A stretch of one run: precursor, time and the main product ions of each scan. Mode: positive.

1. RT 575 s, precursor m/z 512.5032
98.0584(257); 146.0840(91); 165.0887(206); 226.2500(82); 238.2501(326); 256.2618(594); 257.2644(228); 274.2711(208); 284.2915(98); 494.4955(1000); 495.4455(82); 495.5077(257); 509.4447(95); 510.3896(120)

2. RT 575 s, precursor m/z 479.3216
98.9820(479); 116.9921(44); 124.9379(115); 239.1538(31); 267.1676(67); 305.3296(27); 311.1357(80); 431.3454(31); 435.3608(197); 436.3588(28); 436.4042(29); 476.2758(26); 476.4146(58); 479.3244(1000)

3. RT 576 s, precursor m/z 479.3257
98.9840(732); 116.9908(42); 141.0661(37); 151.0809(44); 168.0711(39); 171.1220(36); 228.2282(83); 267.1715(92); 311.1251(58); 435.3642(44); 436.5333(50); 437.3756(57); 477.4025(40); 479.3220(1000)

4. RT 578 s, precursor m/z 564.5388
252.2658(59); 262.2510(228); 264.2686(174); 266.2838(245); 282.2758(109); 284.2935(409); 285.2949(89); 302.3082(74); 544.5102(299); 546.3165(84); 546.5278(752); 547.5256(266); 561.3225(86); 564.5386(1000)

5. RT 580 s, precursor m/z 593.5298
81.0680(189); 85.0999(181); 166.0844(213); 167.1786(213); 243.1384(134); 296.2319(181); 310.3015(189); 338.3261(236); 430.3831(126); 577.4739(134); 590.4503(276); 593.5319(1000)

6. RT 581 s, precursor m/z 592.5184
283.2595(636); 295.2857(515); 297.7325(727); 310.2944(788); 483.0917(636); 530.4293(576); 531.4250(606); 573.4362(515); 574.5338(636); 580.3622(1000); 589.4498(667); 590.3505(758); 590.3942(636); 590.4579(667)

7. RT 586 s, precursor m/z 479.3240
98.9834(285); 124.9370(76); 167.0675(26); 178.2020(31); 267.1748(26); 310.7636(26); 311.1383(43); 312.1403(36); 432.3472(30); 432.3980(37); 435.3813(38); 436.3617(35); 477.3212(31); 479.3224(1000)

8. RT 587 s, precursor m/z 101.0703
83.0686(36); 101.0698(1000)

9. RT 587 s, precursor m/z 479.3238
98.9831(163); 124.9377(45); 179.1389(24); 199.1367(35); 267.1698(24); 297.0981(24); 311.1330(59); 311.2997(26); 418.3031(26); 432.3454(30); 436.3643(36); 477.4122(30); 477.4727(35); 479.3224(1000)

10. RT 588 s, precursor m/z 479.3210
98.9835(199); 124.9365(98); 142.9469(27); 159.1151(22); 271.9633(33); 311.1319(39); 316.7697(25); 330.1169(24); 367.1480(30); 430.3708(27); 431.3523(47); 436.3605(51); 476.4254(24); 479.3233(1000)

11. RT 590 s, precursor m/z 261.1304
90.9697(71); 125.0807(87); 149.1061(81); 162.1133(68); 188.0968(58); 200.1101(68); 221.1022(94); 261.1303(1000)

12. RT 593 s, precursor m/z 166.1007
83.0587(46); 123.0893(38); 123.8648(49); 124.0862(1000); 125.0700(87); 125.0924(44); 138.1071(38); 148.0844(57); 166.0973(983)

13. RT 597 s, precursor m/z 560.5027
165.0875(31); 166.0930(31); 252.2685(176); 264.2699(1000); 265.2703(69); 279.2318(99); 282.2787(243); 310.3117(31); 515.3162(42); 528.5037(34); 546.5245(333); 558.4474(176); 560.5058(732)

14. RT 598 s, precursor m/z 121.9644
97.0753(136); 121.9642(1000)

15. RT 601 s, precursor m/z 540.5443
101.0694(387); 116.0737(368); 264.2687(684); 282.2760(490); 299.3091(484); 316.3196(310); 479.3248(290); 520.5004(619); 521.4988(407); 522.5285(1000); 523.5286(374); 537.2591(310); 537.5325(303); 538.5395(464)

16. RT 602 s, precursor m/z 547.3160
111.1134(98); 165.0906(183); 184.1396(80); 188.0696(119); 264.2383(137); 264.2669(1000); 282.2766(150); 429.3727(171); 479.3240(628); 480.3279(168); 528.5107(93); 544.4601(194); 545.3611(253); 545.4461(199)

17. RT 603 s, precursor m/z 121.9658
95.0815(74); 121.9635(1000)

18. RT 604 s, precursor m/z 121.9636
103.9452(71); 121.9658(1000)

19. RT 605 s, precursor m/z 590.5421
137.1333(152); 290.2890(205); 292.2981(1000); 305.2449(149); 310.3150(136); 554.5418(146); 572.5381(927); 573.5383(358); 587.4094(318); 587.4549(129); 587.5486(503); 588.5150(142); 588.5574(394); 590.5385(268)

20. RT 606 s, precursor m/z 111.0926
94.0683(74); 98.0088(53); 111.0909(1000)

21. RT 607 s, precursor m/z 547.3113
165.0908(344); 216.0857(67); 233.1073(65); 260.1696(100); 311.1296(213); 359.1709(57); 479.3217(1000); 480.3289(318); 481.3451(72); 497.3426(60); 507.3596(62); 544.4301(215); 545.3695(285); 545.4915(74)

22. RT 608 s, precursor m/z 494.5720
98.9822(332); 109.0998(55); 142.9813(55); 158.0345(59); 158.9697(57); 190.0174(55); 222.1811(68); 302.8093(94); 317.2898(68); 365.9830(86); 453.3293(141); 457.3310(68); 492.5631(55); 494.5679(1000)

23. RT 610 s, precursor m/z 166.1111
84.0421(78); 107.0612(56); 124.0862(1000); 125.0819(138); 148.0653(38); 148.0883(39); 149.0723(46)

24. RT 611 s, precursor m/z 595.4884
165.0942(122); 166.0931(68); 226.9559(62); 256.2296(56); 266.0884(54); 273.2052(66); 310.3077(104); 358.9431(54); 431.8695(60); 521.4856(48); 553.3584(62); 568.8143(76); 576.5796(50); 595.4895(1000)

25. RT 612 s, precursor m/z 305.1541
91.0528(403); 111.0572(84); 138.0971(75); 172.9928(84); 190.0182(104); 212.2383(313); 213.2387(93); 303.1387(173); 305.1571(1000)

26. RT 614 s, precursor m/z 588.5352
216.1478(71); 285.1785(44); 304.2578(38); 309.2857(47); 345.1431(40); 355.1791(40); 430.5182(62); 451.2107(58); 518.9418(51); 577.2836(47); 585.3948(75); 585.4611(44); 585.5070(64); 588.5350(1000)

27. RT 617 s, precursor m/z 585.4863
95.0845(65); 151.1417(65); 163.0525(65); 206.1978(65); 254.0636(70); 299.2065(117); 300.1921(67); 327.2352(76); 328.2139(67); 522.9784(70); 582.4586(343); 583.3900(67); 583.4462(194); 585.4886(1000)

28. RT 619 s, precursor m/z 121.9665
87.9265(148); 105.0694(206); 121.9637(1000)

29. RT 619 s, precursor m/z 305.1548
85.0920(61); 92.0590(56); 140.8237(72); 148.0061(51); 168.0361(56); 212.2388(238); 245.1090(44); 302.6946(61); 303.1374(103); 303.3589(37); 305.1563(1000)

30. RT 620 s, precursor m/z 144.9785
121.9648(1000); 131.9602(203); 144.9818(309)

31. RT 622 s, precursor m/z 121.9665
98.9491(80); 121.9638(1000)

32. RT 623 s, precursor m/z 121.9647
83.1175(167); 103.9558(124); 121.9659(1000)

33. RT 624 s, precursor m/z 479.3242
124.9368(94); 197.1925(61); 204.9868(69); 267.1733(88); 311.1297(73); 367.0967(50); 433.3565(56); 436.3624(54); 440.0041(63); 465.1817(44); 476.3070(54); 477.3331(44); 477.4169(77); 479.3253(1000)

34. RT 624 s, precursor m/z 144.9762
121.9654(1000); 123.9661(62); 131.9618(213)

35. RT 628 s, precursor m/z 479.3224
96.0779(50); 98.9796(113); 147.1154(44); 256.2853(38); 267.1444(42); 267.1677(52); 311.0997(44); 419.2434(40); 476.3364(50); 476.3985(31); 476.4461(50); 477.2812(44); 479.3233(1000)

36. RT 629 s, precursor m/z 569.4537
176.0805(70); 226.1538(73); 264.2639(80); 266.2854(75); 282.3004(73); 285.3011(60); 287.1927(304); 327.2299(666); 328.2426(75); 357.2346(68); 491.0172(63); 566.4859(88); 567.4989(322); 569.4534(1000)

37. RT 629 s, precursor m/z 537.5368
90.9746(36); 97.0995(43); 101.0717(130); 102.0868(38); 124.9379(56); 226.9531(38); 281.2919(320); 282.2791(1000); 283.2809(411); 299.3040(383); 304.7891(43); 520.5449(56); 535.5220(46); 537.5383(656)

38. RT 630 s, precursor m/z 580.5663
280.2961(264); 281.3011(119); 282.2783(240); 283.2774(83); 298.3090(803); 299.3125(124); 318.3253(114); 448.3486(90); 535.5347(140); 562.5538(979); 563.5650(437); 564.5599(145); 577.5062(86); 580.5696(1000)

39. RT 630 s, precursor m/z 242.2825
85.0991(163); 173.0113(31); 174.0999(30); 203.1020(26); 225.1615(29); 242.2851(1000)

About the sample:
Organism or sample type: Homo sapiens
Mass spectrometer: maXis
Study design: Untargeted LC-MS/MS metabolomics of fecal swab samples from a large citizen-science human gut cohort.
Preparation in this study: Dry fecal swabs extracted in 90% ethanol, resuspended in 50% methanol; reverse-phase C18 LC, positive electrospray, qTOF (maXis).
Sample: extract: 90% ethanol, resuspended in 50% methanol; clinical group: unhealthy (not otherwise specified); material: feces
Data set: AmericanGut3K dataset
Tags: Fecal
Repository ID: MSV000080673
